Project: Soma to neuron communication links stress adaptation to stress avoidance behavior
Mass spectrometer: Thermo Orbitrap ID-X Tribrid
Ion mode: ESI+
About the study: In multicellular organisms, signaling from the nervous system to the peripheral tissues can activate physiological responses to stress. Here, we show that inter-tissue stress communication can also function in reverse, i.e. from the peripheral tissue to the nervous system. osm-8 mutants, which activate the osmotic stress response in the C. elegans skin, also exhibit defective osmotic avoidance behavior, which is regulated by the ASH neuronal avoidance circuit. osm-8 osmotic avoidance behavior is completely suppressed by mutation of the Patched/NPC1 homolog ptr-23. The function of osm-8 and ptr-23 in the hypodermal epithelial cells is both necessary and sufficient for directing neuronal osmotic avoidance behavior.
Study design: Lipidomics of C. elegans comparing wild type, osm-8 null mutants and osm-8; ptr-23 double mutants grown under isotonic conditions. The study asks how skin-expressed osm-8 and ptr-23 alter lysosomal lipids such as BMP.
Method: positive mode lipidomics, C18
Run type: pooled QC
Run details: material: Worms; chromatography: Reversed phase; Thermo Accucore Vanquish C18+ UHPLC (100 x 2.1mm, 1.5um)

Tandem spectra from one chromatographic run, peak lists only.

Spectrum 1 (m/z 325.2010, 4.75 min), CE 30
52.0033 97
99.3780 96
121.1005 100
123.0799 96

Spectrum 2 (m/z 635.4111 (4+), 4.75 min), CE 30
184.0740 54
202.1073 34
216.1238 36
284.1877 17
312.7153 40
341.2438 18
426.2733 20
567.3626 23
581.8745 17
582.1322 23
635.4084 100
747.4802 17
1200.4739 17
2006.6771 20

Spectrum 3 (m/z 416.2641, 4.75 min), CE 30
65.9393 41
75.9064 38
88.1122 100
102.8908 36
119.0849 45
139.0261 36

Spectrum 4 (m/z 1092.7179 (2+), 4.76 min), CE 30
166.1585 17
184.1694 74
202.1072 15
285.1809 22
385.2696 22
467.3542 12
668.4464 11
901.5889 18
942.1277 12
942.6219 23
1042.6742 11
1092.7286 100
1719.1117 15
2002.2644 13

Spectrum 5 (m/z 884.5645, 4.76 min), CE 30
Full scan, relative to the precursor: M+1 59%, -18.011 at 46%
119.0860 3
184.0732 100

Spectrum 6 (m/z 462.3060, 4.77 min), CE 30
71.8839 34
88.1119 62
97.0648 39
99.0439 51
109.0652 29
123.0798 33
123.1166 75
143.0937 32
202.1080 100
216.1231 73
302.0615 33

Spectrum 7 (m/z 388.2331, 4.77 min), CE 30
53.8012 19
54.9447 18
58.7503 20
65.4079 17
74.1245 22
88.1121 100
104.4527 23
228.3055 19
383.3643 19

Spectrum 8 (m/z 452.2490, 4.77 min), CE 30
89.0597 76
120.0572 74
123.1168 100
245.2351 62
349.9278 75

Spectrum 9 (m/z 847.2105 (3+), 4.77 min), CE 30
184.0519 4
184.0731 100
185.0768 7
202.1071 8
216.1234 12
285.1823 3
298.2012 3
312.7153 4
313.2162 3
341.2429 4
485.2846 4
595.8991 3
768.4617 3
847.2076 25

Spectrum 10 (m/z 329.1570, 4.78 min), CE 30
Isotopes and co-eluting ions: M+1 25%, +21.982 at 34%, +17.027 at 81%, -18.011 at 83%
64.9004 91
66.0637 98
93.0255 99
125.0604 95
255.1217 100

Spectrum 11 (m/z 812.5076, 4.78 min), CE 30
86.0966 4
184.0732 100

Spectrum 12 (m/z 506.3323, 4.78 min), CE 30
88.1121 100
89.4689 32
99.0442 36
172.3504 48
195.5027 30
204.7885 28
408.5303 34

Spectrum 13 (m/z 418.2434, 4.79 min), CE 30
65.2122 42
69.7240 34
71.6479 40
75.9570 35
85.7263 33
88.1119 100
302.1612 41

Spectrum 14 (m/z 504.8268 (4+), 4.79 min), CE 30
202.1083 48
216.1236 54
225.9411 20
284.6839 66
285.1828 37
334.7297 36
391.7430 33
451.0463 75
479.8044 22
485.2883 39
504.8268 100
576.3796 24
585.3694 34
1528.2531 24

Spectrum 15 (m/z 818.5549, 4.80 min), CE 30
86.0963 3
184.0732 100

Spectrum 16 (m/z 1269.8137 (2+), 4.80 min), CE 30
202.1076 12
216.1242 23
285.1813 19
298.2009 17
341.2422 10
423.3230 13
581.3812 12
608.9052 8
624.4223 9
706.5012 12
1108.7168 8
1269.8148 100
1832.1271 8
2241.3979 13

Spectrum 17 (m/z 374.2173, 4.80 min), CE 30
51.7566 38
78.5470 37
88.1118 100
120.7032 35
249.3704 38
266.6503 36

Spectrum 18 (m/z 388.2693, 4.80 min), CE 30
59.0602 29
88.1121 100
385.1415 24
385.3539 27

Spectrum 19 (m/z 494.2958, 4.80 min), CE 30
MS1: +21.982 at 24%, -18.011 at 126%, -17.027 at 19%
88.1119 99
97.9256 74
99.0439 100
371.4253 73
392.8598 72

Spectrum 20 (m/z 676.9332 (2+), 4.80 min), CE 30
166.1585 24
184.0729 21
184.1695 27
202.1082 11
284.1870 10
367.2606 16
508.3549 10
658.9462 100
659.4448 72
659.9496 13
676.9369 12
868.5538 11
1151.7257 29
1152.7380 12

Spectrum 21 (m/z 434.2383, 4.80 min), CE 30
59.0604 97
69.0861 54
69.9781 65
88.1119 100
109.0642 64
149.0241 78
302.1696 56

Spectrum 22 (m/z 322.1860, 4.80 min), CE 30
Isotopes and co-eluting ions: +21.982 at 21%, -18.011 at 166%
55.7537 91
60.2623 88
88.5825 98
97.0648 100
102.2539 85
108.7610 84
122.5096 92
161.9790 90

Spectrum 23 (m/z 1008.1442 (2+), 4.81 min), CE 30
166.1587 27
184.1693 58
202.1071 25
216.1227 44
284.1852 11
285.1808 28
298.2009 23
367.2590 13
385.2694 13
499.3009 12
568.3611 11
901.0859 11
901.5834 13
1008.1449 100

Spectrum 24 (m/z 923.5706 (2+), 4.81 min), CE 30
166.1588 23
202.1073 29
216.1228 100
284.6832 14
285.1816 28
298.2011 42
391.7441 20
485.2856 16
499.3022 22
533.3327 18
817.0131 21
923.5727 71
1548.9390 16
1549.9496 19

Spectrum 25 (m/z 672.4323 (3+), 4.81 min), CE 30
184.1690 22
202.1074 31
216.1229 43
284.1859 16
284.6835 18
285.1820 18
325.7226 23
375.7679 18
476.3172 23
485.2857 19
533.3348 19
601.0602 23
601.3911 25
672.4329 100

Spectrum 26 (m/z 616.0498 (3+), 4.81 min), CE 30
202.1074 43
216.1229 100
284.1845 26
284.6830 37
285.1834 27
391.7432 43
485.2840 29
533.3338 25
544.6769 34
545.0104 37
545.3434 19
616.0506 64
699.4086 25
775.4732 22

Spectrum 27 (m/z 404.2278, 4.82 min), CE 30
88.1119 100
97.0645 38
123.1173 29
141.9401 27
143.0939 33
202.1072 32
350.0374 32
365.0194 30

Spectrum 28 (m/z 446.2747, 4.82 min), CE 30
59.0603 53
88.1120 100
123.0803 46
197.0820 38

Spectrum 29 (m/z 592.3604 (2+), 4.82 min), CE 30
123.1167 45
166.1592 33
202.1076 19
216.1223 68
284.1867 18
366.7664 17
391.7440 18
439.3812 19
467.3138 17
485.2847 29
574.3718 100
574.8710 56
850.5506 22
982.5855 49

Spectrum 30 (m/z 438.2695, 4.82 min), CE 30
59.0604 63
60.0477 48
89.0598 57
92.9975 45
97.0649 71
99.0434 54
239.1487 100
284.0075 66

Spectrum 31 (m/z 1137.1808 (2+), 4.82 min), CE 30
166.1590 32
202.1076 28
216.1230 100
285.1816 26
298.2018 39
485.2886 14
499.3037 15
533.3250 12
581.3811 15
1030.1208 11
1030.6215 15
1137.1875 64
1138.6953 12
1977.1882 19

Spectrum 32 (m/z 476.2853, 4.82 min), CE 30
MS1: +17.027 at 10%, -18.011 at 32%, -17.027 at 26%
59.0602 100
64.9354 67
88.1120 100
123.0800 74
354.8759 78
457.8509 64

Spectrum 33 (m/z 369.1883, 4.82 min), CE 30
123.1168 91
143.0943 68
209.0783 90
369.1906 100

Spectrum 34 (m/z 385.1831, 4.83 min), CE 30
59.0605 74
86.9916 50
88.1121 49
97.0647 100
123.0417 88
140.0108 39
184.0738 51
334.4088 42
353.1626 47

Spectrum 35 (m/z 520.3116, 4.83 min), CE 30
59.0602 30
97.0641 31
99.0440 35
120.0575 100
142.0706 27
485.3134 97

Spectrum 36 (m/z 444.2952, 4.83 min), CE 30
51.9562 36
59.0603 100
88.1118 75
223.0360 49
301.9198 46

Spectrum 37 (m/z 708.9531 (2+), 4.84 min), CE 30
166.1590 10
184.0737 11
202.1073 32
284.1864 9
285.1818 10
426.2696 11
485.2848 8
526.3242 8
567.3616 16
567.8666 17
667.9153 39
668.4141 29
708.9532 100
1051.6470 8

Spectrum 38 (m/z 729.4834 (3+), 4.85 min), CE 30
174.3282 9
184.0731 100
184.1702 29
202.1079 18
285.1830 8
375.7655 12
376.2694 10
476.3178 21
476.8178 16
531.6190 9
628.7526 12
729.4791 78
868.5527 11
1097.8057 11

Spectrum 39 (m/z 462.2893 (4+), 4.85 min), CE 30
271.1500 85
306.3362 91
408.7589 100
410.6445 82
1776.2372 83

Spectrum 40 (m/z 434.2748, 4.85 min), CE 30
59.0604 100
63.8962 52
88.1120 94
123.0815 54
178.7824 50

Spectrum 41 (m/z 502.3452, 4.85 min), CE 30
59.0602 100
88.1119 92
181.0846 47
227.7750 50
401.2287 46

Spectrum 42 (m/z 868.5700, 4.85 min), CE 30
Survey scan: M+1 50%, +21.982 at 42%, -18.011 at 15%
184.0730 100
185.0769 3
685.4814 8
868.5590 4

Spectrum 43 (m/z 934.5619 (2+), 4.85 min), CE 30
166.1593 62
184.0737 100
222.6316 20
237.0208 27
298.2018 85
335.3928 19
435.4272 20
581.3881 30
589.3471 23
864.5660 24
1156.7577 25
1254.5294 26

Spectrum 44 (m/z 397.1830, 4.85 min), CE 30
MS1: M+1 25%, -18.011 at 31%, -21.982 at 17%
59.0605 69
111.1161 52
123.0818 52
123.1170 59
176.0852 45
184.0738 62
187.1752 49
209.0781 100
312.0033 67
343.8983 44
382.1510 50

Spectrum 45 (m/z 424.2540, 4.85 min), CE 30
57.0333 82
89.0598 89
123.1503 94
185.7908 100

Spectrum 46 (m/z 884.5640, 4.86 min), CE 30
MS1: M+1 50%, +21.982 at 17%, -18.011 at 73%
184.0732 100
655.4316 4
701.4734 6

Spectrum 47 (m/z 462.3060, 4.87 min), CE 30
59.0604 75
59.8979 31
88.1120 100
97.0645 51
102.1278 41
123.1172 79

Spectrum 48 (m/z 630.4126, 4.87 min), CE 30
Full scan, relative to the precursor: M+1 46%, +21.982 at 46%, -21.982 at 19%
103.8797 40
115.1205 37
123.0806 41
129.0541 80
165.0912 100
239.1278 71
392.2930 33

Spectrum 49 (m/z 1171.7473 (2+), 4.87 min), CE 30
166.1593 26
184.1697 44
202.1079 16
216.1230 33
284.1839 10
285.1808 15
367.2610 13
385.2687 12
965.1317 11
1171.7515 100
1173.2480 27
1762.1533 11
1876.1388 10
2046.3416 12

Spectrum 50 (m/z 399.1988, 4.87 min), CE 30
57.9126 75
59.0603 91
88.1120 51
123.0416 98
137.9696 48
157.0504 79
194.9876 58
399.1946 100

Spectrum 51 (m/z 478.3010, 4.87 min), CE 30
59.0282 5
59.0604 13
88.1119 100
99.0443 5

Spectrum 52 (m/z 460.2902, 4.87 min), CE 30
59.0603 73
88.1119 57
102.1281 34
119.0855 100
135.0802 32
407.9326 31
417.7032 32

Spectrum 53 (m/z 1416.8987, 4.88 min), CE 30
166.1591 17
202.1069 9
284.1874 9
285.1817 18
430.3892 7
1232.9290 8
1334.8225 41
1335.8514 9
1416.8958 100

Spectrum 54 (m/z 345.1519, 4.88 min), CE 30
59.0604 100
60.4373 34
82.8026 45
123.0415 57
276.6484 38

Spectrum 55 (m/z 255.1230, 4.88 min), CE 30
137.0965 55
148.0210 60
167.1074 57
179.1064 62
195.1387 79
249.1375 53
255.1192 100

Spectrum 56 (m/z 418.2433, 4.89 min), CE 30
59.0604 74
74.0966 27
88.1118 56
97.0648 38
133.0764 100
134.0796 35
146.8271 27

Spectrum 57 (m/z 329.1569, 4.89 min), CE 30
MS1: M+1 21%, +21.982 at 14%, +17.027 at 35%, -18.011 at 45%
62.0598 93
79.0785 54
151.1467 48
156.8031 53
197.0789 66
247.9444 54
255.1207 84
297.3551 50
329.1562 100

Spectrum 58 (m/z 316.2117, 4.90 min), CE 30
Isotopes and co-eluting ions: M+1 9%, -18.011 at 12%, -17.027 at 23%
64.9574 43
95.0383 45
102.0911 96
123.0799 46
246.2935 45
316.2083 100

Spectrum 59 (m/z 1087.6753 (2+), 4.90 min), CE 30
166.1594 19
202.1080 13
216.1228 64
260.1491 9
285.1803 14
298.2008 13
555.3456 8
838.5349 9
880.0685 10
980.6128 9
1087.6714 100
1592.9858 9
1877.1630 11
1878.1315 10

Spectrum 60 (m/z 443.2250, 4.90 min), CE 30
59.0603 100
71.8791 32
86.9329 30
113.1540 31
114.0715 28
123.0419 60

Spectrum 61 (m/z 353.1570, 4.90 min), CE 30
113.0591 41
209.0789 44
260.7403 45
265.1396 53
353.1532 100

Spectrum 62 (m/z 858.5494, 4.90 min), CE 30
184.0731 100
675.4583 5

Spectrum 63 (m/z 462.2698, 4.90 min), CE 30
59.0603 100
88.1123 78
99.0446 49
101.0600 43
102.1273 86

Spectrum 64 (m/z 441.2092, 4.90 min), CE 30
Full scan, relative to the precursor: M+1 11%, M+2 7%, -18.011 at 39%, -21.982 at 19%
59.0604 94
123.0417 100
123.0808 77
137.0592 80

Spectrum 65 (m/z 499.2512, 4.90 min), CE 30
59.0605 100
123.0416 91
151.8563 36
237.1105 41
330.1121 41
390.3406 40

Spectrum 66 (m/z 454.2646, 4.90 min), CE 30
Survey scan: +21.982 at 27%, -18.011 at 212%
59.0603 100
71.0705 55
74.0968 51
118.9276 45
255.9361 49
318.9407 45

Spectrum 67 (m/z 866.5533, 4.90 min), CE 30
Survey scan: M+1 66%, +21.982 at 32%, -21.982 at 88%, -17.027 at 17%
184.0731 100
683.4647 36
684.4771 3
807.4694 7
866.5447 4

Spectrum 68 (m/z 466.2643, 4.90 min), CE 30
150.0352 80
300.1707 100
317.6594 88
367.2526 87

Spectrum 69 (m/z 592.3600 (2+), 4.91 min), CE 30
123.1164 45
166.1593 32
216.1222 37
284.1870 21
298.2015 17
366.7631 16
367.2593 19
467.3115 31
485.2886 27
574.3712 100
574.8741 54
592.3647 17
982.5811 58
983.5896 26

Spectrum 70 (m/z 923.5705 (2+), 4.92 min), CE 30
166.1592 29
184.0735 37
202.1072 47
216.1234 41
252.6021 15
285.1816 28
291.2015 16
298.2022 29
485.2884 27
715.9763 20
882.0294 20
923.5635 100

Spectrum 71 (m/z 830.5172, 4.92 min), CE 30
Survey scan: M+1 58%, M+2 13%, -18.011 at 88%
123.1166 3
184.0520 3
184.0731 100
341.3062 5

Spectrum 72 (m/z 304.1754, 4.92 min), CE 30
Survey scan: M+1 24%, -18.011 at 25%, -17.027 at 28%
69.0701 100
76.1714 90
130.5802 85

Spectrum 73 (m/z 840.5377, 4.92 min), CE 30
184.0732 100
185.0766 5

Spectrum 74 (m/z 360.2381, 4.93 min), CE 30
56.9763 60
67.4415 79
67.6210 62
76.2426 65
88.1118 100
163.4894 56
165.4751 63

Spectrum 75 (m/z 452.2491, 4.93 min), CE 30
60.0261 82
89.0594 100
167.9018 82
248.3100 77
340.6654 80
416.3019 79

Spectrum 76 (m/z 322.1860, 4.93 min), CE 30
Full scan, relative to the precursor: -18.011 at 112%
53.4377 79
73.3156 86
98.6034 89
99.0444 100
161.3896 71
180.7042 71
283.5656 72

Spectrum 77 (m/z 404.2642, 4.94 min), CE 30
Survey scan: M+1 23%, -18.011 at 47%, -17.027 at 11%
59.0605 58
88.1120 100
99.0433 37
109.0648 39
388.6795 36

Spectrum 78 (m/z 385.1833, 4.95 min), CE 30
88.1120 90
97.0646 100
101.1189 53
149.8307 65
175.1411 51
184.0723 68
185.9201 55
186.0905 59

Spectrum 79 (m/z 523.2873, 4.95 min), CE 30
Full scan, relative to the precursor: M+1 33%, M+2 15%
95.0845 82
104.1072 100
116.9593 77
486.3189 88

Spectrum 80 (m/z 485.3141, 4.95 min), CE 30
59.0602 26
84.0808 75
88.1121 19
123.1180 24
166.1592 40
215.0853 20
449.3353 41
485.3179 100

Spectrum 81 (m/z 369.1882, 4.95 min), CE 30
61.9797 87
68.9865 81
107.0629 100
121.1016 85
209.0787 97
237.1096 94
303.6825 80
309.3042 77

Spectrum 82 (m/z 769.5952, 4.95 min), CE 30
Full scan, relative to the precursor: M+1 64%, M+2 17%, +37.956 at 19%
170.8657 5
184.0731 100
185.0773 6
210.8583 5
379.3193 9
413.2679 27

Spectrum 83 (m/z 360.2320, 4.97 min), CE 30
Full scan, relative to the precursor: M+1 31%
62.0858 2
88.1114 4
175.2064 2
303.0039 2
360.2320 100

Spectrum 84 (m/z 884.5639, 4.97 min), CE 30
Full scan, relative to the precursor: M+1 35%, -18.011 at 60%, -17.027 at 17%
125.0001 3
146.9819 5
184.0732 100
655.4309 6
701.4789 6

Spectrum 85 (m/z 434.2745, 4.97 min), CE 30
59.0604 55
88.1120 100
97.9987 47
141.8225 41
259.7824 38
300.3683 38

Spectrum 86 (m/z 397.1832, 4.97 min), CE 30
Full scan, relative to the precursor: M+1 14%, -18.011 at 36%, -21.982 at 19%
121.7060 67
123.0403 69
397.1795 100

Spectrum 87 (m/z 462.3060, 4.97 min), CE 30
50.0425 29
88.1121 100
100.8716 30
102.1275 44
107.0811 32
143.9050 30

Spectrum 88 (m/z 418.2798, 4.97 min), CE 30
59.0604 100
88.1119 87
123.0806 67
133.0761 59
142.0923 48
195.1655 52

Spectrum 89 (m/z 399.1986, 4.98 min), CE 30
238.8686 69
381.3174 74
399.2039 100

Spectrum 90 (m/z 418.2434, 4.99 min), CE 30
59.0601 86
88.1120 100
109.0642 42
123.0917 43
133.0759 89
153.1623 49
241.0475 42
345.1535 50

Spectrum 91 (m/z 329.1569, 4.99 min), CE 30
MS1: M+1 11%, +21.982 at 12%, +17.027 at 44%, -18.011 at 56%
106.7668 90
158.8163 100
242.4089 91
